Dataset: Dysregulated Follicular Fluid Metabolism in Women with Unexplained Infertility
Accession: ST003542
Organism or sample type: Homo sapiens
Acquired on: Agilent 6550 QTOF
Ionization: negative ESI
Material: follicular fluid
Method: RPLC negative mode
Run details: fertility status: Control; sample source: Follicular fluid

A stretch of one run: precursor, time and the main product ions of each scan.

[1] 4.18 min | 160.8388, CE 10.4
161.082 = 5 / 160.841 = 100 / 160.812 = 76

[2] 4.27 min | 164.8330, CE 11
164.833 = 100 / 144.986 = 5 / 129.837 = 9 / 124.015 = 9 /
120.937 = 28

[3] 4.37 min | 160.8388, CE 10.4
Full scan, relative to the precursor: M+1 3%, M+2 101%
160.841 = 100 / 142.773 = 16

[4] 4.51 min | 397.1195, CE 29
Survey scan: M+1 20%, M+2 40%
361.126 = 5 / 356.937 = 6 / 325.187 = 5 / 317.123 = 14 /
290.924 = 5 / 254.969 = 6 / 212.067 = 5 / 202.964 = 5 /
199.762 = 5 / 189.073 = 91 / 171.065 = 8 / 162.993 = 6 /
149.090 = 5 / 148.861 = 5 / 146.024 = 6 / 145.047 = 17 /
145.024 = 7 / 139.001 = 5 / 128.041 = 7 / 127.037 = 100 /
109.016 = 7 / 101.059 = 9

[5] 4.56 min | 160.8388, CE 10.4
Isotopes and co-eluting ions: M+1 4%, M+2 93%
160.840 = 100 / 117.771 = 2

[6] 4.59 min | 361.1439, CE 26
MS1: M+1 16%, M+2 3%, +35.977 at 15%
338.754 = 5 / 317.074 = 17 / 272.811 = 9 / 233.957 = 5 /
216.980 = 5 / 206.979 = 11 / 191.065 = 13 / 190.081 = 13 /
190.060 = 7 / 189.070 = 43 / 189.035 = 11 / 187.052 = 7 /
171.056 = 8 / 171.037 = 11 / 150.989 = 9 / 145.050 = 48 /
145.024 = 11 / 128.044 = 11 / 127.037 = 100 / 109.027 = 13 /
102.059 = 22 / 101.056 = 24

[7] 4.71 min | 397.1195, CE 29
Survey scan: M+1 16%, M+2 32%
282.962 = 8 / 280.992 = 8 / 261.002 = 8 / 234.981 = 7 /
195.781 = 10 / 192.077 = 8 / 189.074 = 78 / 188.996 = 9 /
172.068 = 9 / 171.035 = 11 / 166.964 = 8 / 163.006 = 8 /
154.990 = 6 / 154.006 = 8 / 145.048 = 23 / 128.042 = 10 /
127.037 = 100 / 112.985 = 9 / 110.033 = 7 / 109.026 = 9 /
101.058 = 17 / 101.044 = 14

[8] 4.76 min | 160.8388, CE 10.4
160.836 = 100 / 142.961 = 16 / 118.913 = 6 / 118.029 = 35

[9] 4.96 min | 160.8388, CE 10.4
160.840 = 100 / 118.028 = 5

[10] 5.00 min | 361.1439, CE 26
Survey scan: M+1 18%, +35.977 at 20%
302.985 = 12 / 292.966 = 11 / 278.984 = 13 / 257.975 = 9 /
257.002 = 9 / 254.957 = 11 / 240.948 = 10 / 228.988 = 16 /
209.006 = 12 / 193.072 = 9 / 189.070 = 24 / 168.990 = 8 /
156.990 = 11 / 146.032 = 10 / 145.050 = 34 / 145.034 = 35 /
128.042 = 24 / 127.038 = 100 / 124.019 = 9 / 123.036 = 14 /
112.985 = 28 / 109.029 = 19

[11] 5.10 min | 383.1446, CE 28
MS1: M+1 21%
383.148 = 100 / 266.986 = 10 / 254.975 = 10 / 240.979 = 9 /
232.976 = 8 / 231.997 = 21 / 230.995 = 61 / 230.961 = 18 /
229.992 = 27 / 229.955 = 11 / 220.985 = 8 / 209.991 = 7 /
200.943 = 7 / 197.808 = 7 / 178.011 = 10 / 162.020 = 10 /
161.069 = 9 / 161.017 = 12 / 160.989 = 7 / 149.993 = 7 /
114.016 = 7 / 112.995 = 7

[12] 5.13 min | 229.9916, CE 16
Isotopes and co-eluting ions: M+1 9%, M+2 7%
229.994 = 36 / 210.997 = 5 / 209.986 = 8 / 209.965 = 9 /
182.010 = 4 / 178.988 = 12 / 178.962 = 7 / 178.016 = 5 /
166.982 = 4 / 163.002 = 6 / 162.021 = 45 / 161.990 = 21 /
161.969 = 16 / 161.013 = 100 / 150.975 = 7 / 147.014 = 6 /
146.999 = 7 / 141.005 = 17 / 140.977 = 6 / 119.025 = 4 /
115.028 = 13 / 114.015 = 5

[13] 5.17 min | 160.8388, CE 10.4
160.838 = 100 / 141.006 = 7 / 125.887 = 2 / 125.867 = 7 /
119.010 = 5 / 118.029 = 15 / 113.013 = 12

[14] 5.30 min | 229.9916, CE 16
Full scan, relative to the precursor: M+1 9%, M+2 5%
229.992 = 74 / 209.987 = 18 / 209.955 = 13 / 190.992 = 7 /
179.987 = 12 / 178.958 = 13 / 178.026 = 9 / 163.017 = 7 /
162.985 = 8 / 162.958 = 10 / 162.015 = 21 / 161.987 = 40 /
161.967 = 20 / 161.011 = 100 / 160.950 = 7 / 147.018 = 11 /
141.004 = 10 / 134.997 = 11 / 115.029 = 17 / 115.016 = 7 /
114.020 = 13 / 113.011 = 8

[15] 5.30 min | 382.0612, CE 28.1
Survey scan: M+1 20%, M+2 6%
231.989 = 6 / 231.966 = 3 / 230.995 = 13 / 229.991 = 100 /
210.997 = 4 / 209.986 = 15 / 178.017 = 4 / 162.022 = 12 /
161.998 = 6 / 161.967 = 4 / 161.009 = 15

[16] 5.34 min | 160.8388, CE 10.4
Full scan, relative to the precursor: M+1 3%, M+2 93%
160.842 = 100 / 142.012 = 6 / 141.001 = 3 / 125.872 = 8 /
120.917 = 19 / 118.912 = 12 / 118.029 = 18 / 116.921 = 5 /
114.032 = 3 / 114.016 = 19 / 113.007 = 7

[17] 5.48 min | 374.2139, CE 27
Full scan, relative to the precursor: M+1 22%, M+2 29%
354.979 = 81 / 337.954 = 44 / 333.978 = 51 / 317.171 = 59 /
299.002 = 41 / 296.964 = 94 / 290.978 = 44 / 274.931 = 42 /
270.988 = 44 / 264.921 = 100 / 238.948 = 48 / 231.117 = 47 /
228.972 = 60 / 212.985 = 47 / 210.914 = 63 / 204.978 = 60 /
164.833 = 60 / 149.989 = 59 / 144.869 = 42 / 123.060 = 41 /
122.986 = 49 / 100.982 = 62

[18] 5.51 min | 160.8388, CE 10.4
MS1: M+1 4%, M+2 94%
160.840 = 100 / 118.919 = 18 / 118.021 = 15

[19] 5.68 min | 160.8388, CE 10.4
160.838 = 100 / 143.844 = 4 / 140.985 = 29 / 100.912 = 19

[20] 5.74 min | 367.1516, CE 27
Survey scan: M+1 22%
367.147 = 100 / 351.994 = 4 / 334.977 = 3 / 304.983 = 5 /
304.946 = 5 / 289.865 = 3 / 280.957 = 5 / 275.041 = 4 /
259.979 = 4 / 259.037 = 3 / 253.141 = 4 / 252.964 = 4 /
250.143 = 4 / 246.996 = 3 / 242.952 = 3 / 216.937 = 3 /
206.977 = 4 / 198.956 = 4 / 189.010 = 4 / 162.009 = 6 /
143.018 = 4 / 107.041 = 3

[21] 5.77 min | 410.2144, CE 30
392.999 = 49 / 375.283 = 59 / 374.239 = 86 / 374.185 = 35 /
370.900 = 39 / 330.944 = 41 / 329.115 = 50 / 324.965 = 35 /
312.945 = 51 / 303.920 = 38 / 302.969 = 59 / 284.996 = 36 /
256.979 = 34 / 254.951 = 47 / 243.996 = 64 / 242.980 = 44 /
221.989 = 35 / 205.023 = 37 / 195.781 = 85 / 159.025 = 38 /
116.992 = 100 / 105.997 = 63

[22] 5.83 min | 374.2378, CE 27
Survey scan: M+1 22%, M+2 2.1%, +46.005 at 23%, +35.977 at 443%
374.237 = 100 / 355.970 = 2 / 354.980 = 2 / 318.177 = 2 /
290.184 = 2 / 290.139 = 3 / 290.118 = 2 / 289.167 = 2 /
260.083 = 2 / 259.043 = 3 / 232.101 = 4 / 232.070 = 4 /
217.246 = 2 / 207.123 = 2 / 202.985 = 2 / 178.988 = 3 /
173.800 = 2 / 170.046 = 2 / 149.073 = 3 / 144.849 = 2 /
124.072 = 2 / 101.051 = 4

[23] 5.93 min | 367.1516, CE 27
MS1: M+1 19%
367.148 = 100 / 350.976 = 3 / 350.949 = 2 / 348.923 = 1 /
330.981 = 3 / 328.971 = 4 / 326.977 = 1 / 323.003 = 1 /
302.979 = 2 / 299.028 = 2 / 288.987 = 3 / 283.220 = 2 /
269.971 = 2 / 265.134 = 1 / 254.736 = 1 / 252.990 = 3 /
252.965 = 2 / 244.940 = 7 / 218.942 = 2 / 192.989 = 4 /
190.996 = 1 / 182.960 = 2

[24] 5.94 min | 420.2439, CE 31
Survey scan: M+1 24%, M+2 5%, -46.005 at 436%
376.248 = 3 / 375.237 = 28 / 374.238 = 100 / 334.948 = 4 /
278.980 = 3

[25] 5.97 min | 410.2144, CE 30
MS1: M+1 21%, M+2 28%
376.222 = 11 / 375.196 = 49 / 374.244 = 46 / 374.221 = 100 /
374.191 = 22 / 371.974 = 19 / 367.112 = 11 / 352.961 = 54 /
287.033 = 19 / 281.004 = 21 / 272.107 = 69 / 259.975 = 22 /
254.967 = 45 / 232.103 = 17 / 222.988 = 46 / 207.082 = 43 /
199.796 = 43 / 196.957 = 35 / 162.211 = 51 / 148.976 = 38 /
110.909 = 34

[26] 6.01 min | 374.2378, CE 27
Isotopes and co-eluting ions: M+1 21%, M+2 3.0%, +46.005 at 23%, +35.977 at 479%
374.240 = 100 / 356.970 = 4 / 354.947 = 2 / 316.980 = 2 /
316.156 = 2 / 290.187 = 2 / 290.171 = 2 / 289.176 = 6 /
289.155 = 3 / 274.157 = 1 / 273.173 = 1 / 260.996 = 2 /
245.146 = 3 / 232.098 = 6 / 217.106 = 1 / 206.128 = 2 /
200.969 = 2 / 174.024 = 2 / 162.005 = 2 / 154.959 = 1 /
150.061 = 2 / 125.068 = 2

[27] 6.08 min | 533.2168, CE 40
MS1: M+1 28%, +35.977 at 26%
432.871 = 10 / 340.975 = 6 / 303.044 = 6 / 285.999 = 7 /
237.000 = 6 / 230.995 = 6 / 218.963 = 7 / 216.950 = 6 /
216.138 = 6 / 206.046 = 6 / 190.077 = 11 / 189.074 = 68 /
174.981 = 5 / 171.050 = 6 / 162.806 = 6 / 159.004 = 6 /
145.048 = 30 / 136.915 = 5 / 127.037 = 100 / 110.999 = 8 /
109.024 = 11 / 101.057 = 24

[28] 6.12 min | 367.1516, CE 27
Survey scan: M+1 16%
367.152 = 100 / 355.177 = 1 / 351.056 = 2 / 348.995 = 1 /
346.981 = 1 / 330.962 = 2 / 328.979 = 3 / 328.957 = 3 /
326.997 = 2 / 270.996 = 2 / 259.995 = 2 / 252.992 = 3 /
223.109 = 2 / 186.990 = 5 / 157.999 = 2 / 152.898 = 1 /
133.002 = 2 / 126.996 = 1 / 116.994 = 2

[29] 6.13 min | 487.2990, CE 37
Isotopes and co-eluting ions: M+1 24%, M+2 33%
451.323 = 29 / 369.174 = 29 / 369.083 = 21 / 304.968 = 20 /
302.984 = 29 / 290.985 = 21 / 267.078 = 24 / 238.007 = 23 /
189.076 = 57 / 177.031 = 29 / 161.019 = 21 / 160.838 = 57 /
160.817 = 25 / 153.088 = 20 / 145.045 = 22 / 143.043 = 100 /
143.025 = 47 / 138.977 = 18 / 128.997 = 18 / 127.046 = 35 /
120.012 = 21 / 113.033 = 20

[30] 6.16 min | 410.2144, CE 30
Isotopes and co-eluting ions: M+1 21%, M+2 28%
375.266 = 17 / 375.246 = 29 / 374.244 = 60 / 374.199 = 60 /
367.160 = 23 / 352.961 = 100 / 350.989 = 23 / 344.948 = 36 /
328.988 = 10 / 311.075 = 14 / 266.943 = 94 / 256.979 = 28 /
234.097 = 41 / 210.958 = 59 / 190.994 = 63 / 162.819 = 37 /
146.862 = 59 / 134.886 = 86

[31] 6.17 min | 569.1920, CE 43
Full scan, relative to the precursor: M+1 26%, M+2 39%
362.152 = 4 / 361.134 = 4 / 361.106 = 3 / 334.959 = 3 /
327.979 = 4 / 318.095 = 3 / 317.092 = 6 / 313.136 = 4 /
299.010 = 3 / 257.006 = 5 / 232.984 = 5 / 192.984 = 5 /
190.066 = 6 / 189.072 = 65 / 189.041 = 21 / 171.064 = 5 /
164.820 = 6 / 145.047 = 36 / 139.008 = 5 / 127.037 = 100 /
127.013 = 18 / 101.058 = 19

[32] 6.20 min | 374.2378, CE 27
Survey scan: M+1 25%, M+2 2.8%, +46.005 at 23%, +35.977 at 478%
374.238 = 100 / 357.964 = 3 / 356.996 = 2 / 336.009 = 3 /
328.989 = 2 / 328.950 = 3 / 316.166 = 3 / 303.136 = 3 /
291.185 = 3 / 290.187 = 6 / 272.161 = 3 / 270.990 = 3 /
268.982 = 4 / 266.925 = 2 / 256.978 = 2 / 232.106 = 11 /
195.048 = 4 / 173.002 = 2 / 170.121 = 3 / 162.992 = 3 /
154.976 = 2 / 112.987 = 3

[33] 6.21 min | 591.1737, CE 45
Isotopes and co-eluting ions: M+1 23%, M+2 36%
478.072 = 5 / 413.985 = 4 / 354.997 = 6 / 339.100 = 5 /
328.957 = 4 / 321.092 = 5 / 302.985 = 12 / 302.924 = 5 /
296.942 = 5 / 282.950 = 5 / 189.072 = 52 / 171.063 = 7 /
168.032 = 7 / 167.030 = 26 / 167.017 = 15 / 160.839 = 4 /
146.049 = 5 / 145.046 = 29 / 140.981 = 4 / 128.043 = 5 /
127.037 = 100 / 101.045 = 7

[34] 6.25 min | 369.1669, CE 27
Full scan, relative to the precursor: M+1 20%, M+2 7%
369.166 = 100 / 342.959 = 2 / 330.974 = 1 / 330.924 = 1 /
327.059 = 1 / 325.014 = 1 / 312.951 = 1 / 309.983 = 1 /
304.964 = 2 / 302.925 = 2 / 296.924 = 1 / 296.175 = 2 /
282.979 = 2 / 243.165 = 1 / 207.789 = 2 / 206.967 = 1 /
178.997 = 1 / 174.972 = 1 / 170.983 = 1 / 163.976 = 1 /
163.941 = 4 / 138.065 = 1

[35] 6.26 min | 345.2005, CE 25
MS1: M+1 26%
345.198 = 100 / 310.910 = 9 / 306.965 = 6 / 301.213 = 6 /
300.200 = 25 / 299.199 = 52 / 299.153 = 15 / 292.870 = 6 /
284.123 = 7 / 283.167 = 34 / 283.118 = 7 / 282.957 = 6 /
271.164 = 7 / 271.129 = 5 / 269.152 = 9 / 266.959 = 8 /
242.964 = 6 / 240.973 = 5 / 214.916 = 6 / 190.139 = 6 /
135.086 = 6 / 116.934 = 6

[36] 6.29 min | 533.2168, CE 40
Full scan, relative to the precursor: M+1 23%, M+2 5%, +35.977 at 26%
340.050 = 4 / 317.098 = 6 / 191.078 = 4 / 190.078 = 11 /
189.073 = 100 / 162.837 = 5 / 147.056 = 4 / 146.051 = 7 /
145.047 = 51 / 127.037 = 82 / 109.029 = 11 / 101.057 = 25

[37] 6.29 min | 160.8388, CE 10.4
160.836 = 100 / 118.023 = 20 / 118.010 = 8

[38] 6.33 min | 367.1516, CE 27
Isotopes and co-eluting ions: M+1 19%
367.152 = 100 / 349.008 = 1 / 329.972 = 2 / 328.952 = 1 /
319.121 = 5 / 318.979 = 3 / 308.997 = 5 / 298.065 = 3 /
266.987 = 3 / 264.960 = 3 / 254.984 = 3 / 246.204 = 2 /
230.984 = 1 / 220.103 = 4 / 201.019 = 4 / 199.003 = 2 /
175.018 = 4 / 157.069 = 2 / 156.867 = 2 / 130.087 = 3 /
127.861 = 4 / 120.990 = 3

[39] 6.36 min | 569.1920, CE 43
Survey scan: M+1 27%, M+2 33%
407.284 = 4 / 317.120 = 8 / 302.004 = 5 / 289.992 = 6 /
257.084 = 3 / 252.022 = 4 / 208.010 = 4 / 190.078 = 9 /
189.069 = 92 / 185.114 = 4 / 180.033 = 7 / 174.996 = 5 /
171.064 = 14 / 163.010 = 4 / 146.049 = 4 / 145.048 = 41 /
132.869 = 3 / 128.040 = 11 / 127.035 = 100 / 120.963 = 3 /
109.029 = 9 / 101.054 = 8

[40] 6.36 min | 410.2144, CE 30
374.225 = 39 / 374.199 = 62 / 337.908 = 92 / 331.069 = 36 /
315.005 = 58 / 309.977 = 38 / 302.985 = 37 / 302.967 = 46 /
302.920 = 45 / 287.050 = 36 / 284.934 = 52 / 281.993 = 43 /
278.971 = 55 / 249.960 = 35 / 228.999 = 38 / 225.116 = 40 /
211.079 = 35 / 204.171 = 43 / 192.981 = 100 / 152.885 = 66 /
135.046 = 58 / 110.976 = 47

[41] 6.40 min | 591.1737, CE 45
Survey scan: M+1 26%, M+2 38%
394.918 = 8 / 361.146 = 18 / 270.921 = 10 / 190.078 = 18 /
189.069 = 100 / 171.065 = 13 / 167.030 = 18 / 167.013 = 14 /
162.984 = 9 / 158.987 = 12 / 146.052 = 11 / 145.050 = 36 /
128.042 = 14 / 128.026 = 11 / 127.036 = 98 / 127.021 = 38 /
125.085 = 8 / 122.080 = 11 / 118.986 = 18 / 112.915 = 10 /
103.060 = 9 / 101.062 = 11

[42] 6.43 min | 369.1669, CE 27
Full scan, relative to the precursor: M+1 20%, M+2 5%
369.169 = 100 / 353.000 = 1 / 352.941 = 1 / 332.979 = 1 /
328.976 = 1 / 304.976 = 4 / 299.112 = 1 / 288.986 = 2 /
286.175 = 1 / 284.940 = 1 / 271.170 = 1 / 268.956 = 1 /
266.983 = 2 / 264.972 = 2 / 251.050 = 2 / 228.941 = 2 /
208.981 = 2 / 201.016 = 2 / 169.158 = 1 / 131.011 = 2 /
125.002 = 2 / 118.992 = 1

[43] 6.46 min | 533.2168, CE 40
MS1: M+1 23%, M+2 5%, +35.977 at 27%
364.980 = 4 / 363.041 = 11 / 338.953 = 5 / 330.976 = 5 /
293.001 = 5 / 258.981 = 4 / 257.129 = 6 / 254.989 = 4 /
189.073 = 29 / 189.044 = 29 / 171.064 = 6 / 148.857 = 7 /
145.049 = 24 / 145.031 = 22 / 135.998 = 6 / 128.040 = 8 /
127.039 = 100 / 127.025 = 46 / 109.026 = 5 / 109.005 = 6 /
101.872 = 7 / 101.054 = 24

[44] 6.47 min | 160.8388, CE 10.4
160.839 = 100 / 123.891 = 15 / 119.004 = 17 / 118.029 = 36 /
116.927 = 8

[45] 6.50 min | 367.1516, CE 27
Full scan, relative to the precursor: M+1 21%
367.153 = 100 / 352.059 = 4 / 328.957 = 5 / 319.981 = 4 /
304.964 = 4 / 284.964 = 4 / 278.966 = 6 / 259.054 = 4 /
250.952 = 4 / 244.980 = 4 / 243.003 = 4 / 237.158 = 4 /
216.984 = 4 / 212.945 = 5 / 211.055 = 4 / 208.987 = 7 /
194.968 = 4 / 165.821 = 8 / 158.828 = 4 / 155.966 = 4 /
154.955 = 5 / 143.104 = 7

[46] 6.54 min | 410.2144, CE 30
390.980 = 43 / 374.235 = 100 / 374.200 = 36 / 372.987 = 33 /
352.952 = 49 / 346.989 = 36 / 338.075 = 38 / 306.966 = 60 /
304.955 = 37 / 283.976 = 48 / 265.902 = 33 / 240.970 = 33 /
238.098 = 38 / 228.978 = 45 / 222.980 = 46 / 221.153 = 41 /
216.987 = 44 / 181.161 = 37 / 165.111 = 56 / 132.004 = 42 /
118.946 = 39 / 102.982 = 35

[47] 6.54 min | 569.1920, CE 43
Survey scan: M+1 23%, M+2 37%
412.954 = 7 / 372.719 = 10 / 352.981 = 11 / 342.972 = 8 /
339.993 = 10 / 337.999 = 8 / 279.949 = 7 / 256.984 = 7 /
214.973 = 10 / 190.055 = 13 / 189.069 = 95 / 172.892 = 8 /
171.055 = 12 / 147.049 = 7 / 146.049 = 14 / 145.047 = 49 /
145.031 = 11 / 128.043 = 8 / 127.036 = 100 / 111.080 = 10 /
107.907 = 8 / 101.059 = 9

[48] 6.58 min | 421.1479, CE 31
385.231 = 50 / 375.242 = 85 / 360.967 = 58 / 352.972 = 86 /
341.967 = 86 / 334.964 = 54 / 316.980 = 78 / 315.947 = 55 /
298.990 = 92 / 295.026 = 60 / 278.991 = 73 / 266.987 = 67 /
266.945 = 59 / 254.934 = 60 / 249.005 = 74 / 242.985 = 97 /
207.042 = 55 / 199.163 = 100 / 197.001 = 99 / 190.997 = 64 /
187.019 = 85 / 118.991 = 50

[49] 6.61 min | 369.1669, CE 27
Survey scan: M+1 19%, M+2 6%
369.165 = 100 / 353.098 = 2 / 352.994 = 2 / 328.977 = 4 /
326.103 = 1 / 325.206 = 3 / 320.936 = 2 / 309.116 = 2 /
292.974 = 3 / 275.162 = 1 / 272.989 = 2 / 269.036 = 2 /
268.981 = 2 / 266.983 = 2 / 266.965 = 4 / 254.963 = 3 /
246.988 = 2 / 225.012 = 1 / 216.985 = 2 / 216.942 = 2 /
166.991 = 2 / 101.056 = 2

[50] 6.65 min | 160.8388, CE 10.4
160.838 = 100 / 141.010 = 17 / 102.139 = 6

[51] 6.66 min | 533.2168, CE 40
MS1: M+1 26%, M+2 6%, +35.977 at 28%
366.977 = 13 / 340.965 = 11 / 329.994 = 9 / 326.009 = 11 /
302.973 = 11 / 301.968 = 10 / 228.988 = 11 / 210.999 = 10 /
190.078 = 18 / 190.062 = 11 / 189.071 = 68 / 189.052 = 52 /
171.056 = 9 / 159.077 = 8 / 145.047 = 19 / 143.006 = 13 /
129.056 = 9 / 127.039 = 100 / 127.018 = 33 / 109.030 = 10 /
101.053 = 19 / 101.041 = 18

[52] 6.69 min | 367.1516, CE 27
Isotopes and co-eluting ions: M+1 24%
367.152 = 100 / 351.011 = 5 / 348.975 = 4 / 328.972 = 6 /
328.936 = 6 / 321.997 = 6 / 318.980 = 5 / 305.007 = 4 /
262.988 = 4 / 262.955 = 4 / 256.996 = 7 / 250.991 = 10 /
244.984 = 5 / 232.980 = 5 / 213.006 = 4 / 204.988 = 7 /
181.822 = 5 / 170.956 = 5 / 170.865 = 4 / 169.022 = 5 /
120.933 = 4 / 116.994 = 4

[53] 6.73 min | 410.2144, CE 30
390.987 = 78 / 371.007 = 53 / 367.948 = 66 / 352.981 = 58 /
352.942 = 70 / 350.959 = 60 / 350.010 = 45 / 332.992 = 51 /
330.976 = 100 / 319.969 = 49 / 314.986 = 94 / 311.008 = 69 /
307.975 = 61 / 306.972 = 66 / 285.983 = 59 / 267.988 = 56 /
266.967 = 77 / 248.995 = 94 / 240.984 = 49 / 190.992 = 53 /
175.025 = 41 / 154.980 = 51

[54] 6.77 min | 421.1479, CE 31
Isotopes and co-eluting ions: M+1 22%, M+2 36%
375.243 = 72 / 375.210 = 56 / 367.151 = 40 / 355.009 = 50 /
343.985 = 54 / 342.970 = 38 / 340.963 = 100 / 336.983 = 68 /
321.981 = 66 / 315.976 = 78 / 312.066 = 41 / 298.963 = 39 /
296.990 = 39 / 272.018 = 42 / 270.945 = 40 / 268.982 = 43 /
256.983 = 45 / 199.169 = 58 / 199.144 = 46 / 178.994 = 48 /
176.015 = 43 / 142.991 = 39

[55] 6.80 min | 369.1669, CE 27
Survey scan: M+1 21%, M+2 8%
369.167 = 100 / 350.988 = 6 / 350.957 = 2 / 332.916 = 2 /
329.153 = 3 / 329.002 = 5 / 303.968 = 3 / 302.982 = 2 /
300.982 = 3 / 296.990 = 3 / 259.988 = 2 / 222.991 = 3 /
220.961 = 3 / 218.953 = 2 / 204.978 = 2 / 204.007 = 2 /
197.808 = 2 / 188.991 = 2 / 176.934 = 3 / 164.834 = 4 /
157.034 = 2 / 118.982 = 2

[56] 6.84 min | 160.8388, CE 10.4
160.842 = 100 / 118.025 = 29 / 116.916 = 5 / 101.073 = 9

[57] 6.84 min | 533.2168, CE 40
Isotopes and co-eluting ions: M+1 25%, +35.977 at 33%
496.992 = 14 / 380.970 = 14 / 376.972 = 14 / 358.973 = 12 /
325.087 = 13 / 318.128 = 12 / 302.976 = 15 / 290.937 = 13 /
284.930 = 12 / 268.970 = 16 / 242.980 = 13 / 208.975 = 14 /
189.075 = 61 / 189.052 = 24 / 186.962 = 12 / 149.086 = 12 /
145.042 = 51 / 139.028 = 18 / 127.034 = 100 / 124.982 = 17 /
101.062 = 17 / 101.048 = 12

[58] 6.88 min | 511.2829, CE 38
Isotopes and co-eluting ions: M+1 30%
511.287 = 100 / 493.258 = 7 / 451.233 = 7 / 396.985 = 6 /
364.981 = 5 / 334.967 = 9 / 328.987 = 11 / 326.983 = 5 /
319.975 = 5 / 302.985 = 7 / 302.966 = 6 / 294.991 = 5 /
254.945 = 5 / 175.022 = 10 / 175.004 = 8 / 157.015 = 8 /
117.014 = 6 / 115.003 = 10 / 114.024 = 8 / 113.021 = 59 /
112.985 = 10 / 111.006 = 7

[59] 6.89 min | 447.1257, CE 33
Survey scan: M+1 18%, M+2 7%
447.125 = 100 / 431.097 = 5 / 417.120 = 3 / 395.285 = 4 /
340.981 = 3 / 306.980 = 3 / 266.970 = 3 / 264.988 = 3 /
240.963 = 3 / 240.939 = 3 / 235.168 = 7 / 233.000 = 3 /
229.984 = 3 / 179.007 = 12 / 178.981 = 3 / 164.987 = 3 /
158.924 = 4 / 148.998 = 26 / 144.851 = 3 / 138.995 = 3 /
112.985 = 3 / 112.965 = 3

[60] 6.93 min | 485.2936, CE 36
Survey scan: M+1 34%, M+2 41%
467.308 = 35 / 427.207 = 43 / 427.181 = 43 / 388.995 = 33 /
360.973 = 48 / 338.991 = 42 / 322.988 = 48 / 322.950 = 42 /
313.007 = 34 / 302.984 = 100 / 290.980 = 35 / 290.934 = 39 /
288.945 = 32 / 266.938 = 49 / 239.960 = 42 / 202.988 = 33 /
198.978 = 43 / 194.985 = 39 / 180.108 = 37 / 128.985 = 36 /
118.987 = 48 / 112.984 = 51
